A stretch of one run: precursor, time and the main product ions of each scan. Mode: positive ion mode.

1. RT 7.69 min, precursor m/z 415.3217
119.0246 100
119.9773 5
132.9639 18
276.9405 9
278.9739 14
294.8630 31
295.1936 6
370.0054 7
397.0012 17
397.6781 5

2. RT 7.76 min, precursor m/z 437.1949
232.9427 21
275.0112 100
276.1058 18
293.0859 15
303.0117 17
352.1468 16
375.0717 22
417.0097 16
417.9168 16
418.9861 90

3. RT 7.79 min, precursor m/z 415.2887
119.0904 52
133.0161 89
238.9906 45
243.1149 100
265.0217 61
299.0016 59
300.8348 51
335.9134 55
354.8656 91
381.0920 84

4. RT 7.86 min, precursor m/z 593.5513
318.9252 17
347.0050 32
347.9865 18
366.9689 41
462.0568 33
473.0165 45
573.0742 41
574.1523 57
575.0957 60
576.1803 100

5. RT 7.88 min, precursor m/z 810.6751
356.0775 19
384.0895 4
386.0550 8
456.1308 100
457.1545 18
484.1904 11
485.1538 3
486.1856 10
487.2752 4
598.3038 7

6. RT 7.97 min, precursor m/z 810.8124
356.0639 14
384.1217 4
386.1091 12
456.1468 100
457.1070 21
484.1498 9
485.1362 5
486.1833 29
487.1797 4
752.5449 3

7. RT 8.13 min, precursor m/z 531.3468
235.0096 90
242.9256 44
306.9276 56
397.0011 58
411.0187 100
415.0204 35
485.0181 39
486.0121 57
486.9984 36
513.1238 34

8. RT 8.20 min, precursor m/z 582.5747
428.9741 20
467.0324 73
468.0167 24
472.9166 45
494.0871 54
495.0931 100
511.0094 26
537.0815 21
538.1111 71
539.1278 64

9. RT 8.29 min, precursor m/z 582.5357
467.0247 71
468.0241 21
472.9134 50
494.1266 59
495.1013 100
511.0296 21
537.0862 15
538.0526 60
539.1096 58
565.0921 13

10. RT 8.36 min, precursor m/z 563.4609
280.0847 39
288.9226 100
318.8861 92
321.9594 40
504.9190 66
506.1066 51
542.9474 47
543.1583 48
544.0190 77
545.1006 37

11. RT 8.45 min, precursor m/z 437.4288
248.8744 7
258.9842 6
264.9592 6
274.8074 7
292.9018 6
302.9686 100
304.0312 17
401.0631 8
416.7406 6
418.9537 25

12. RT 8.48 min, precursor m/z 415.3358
119.0220 100
120.0682 6
133.0196 20
228.7812 8
258.9589 6
276.7047 4
276.9550 12
278.9910 14
294.8607 14
397.0327 22

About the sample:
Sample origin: Fungi
MS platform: amaZon X
Preparation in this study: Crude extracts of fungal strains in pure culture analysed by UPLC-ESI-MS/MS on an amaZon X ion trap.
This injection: material: crude extract of pure fungal culture; setting: root endosphere isolate; method: UPLC-ESI-MS/MS, amaZon X
Data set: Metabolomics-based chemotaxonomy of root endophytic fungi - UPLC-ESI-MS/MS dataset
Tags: Endophytes, Fungi
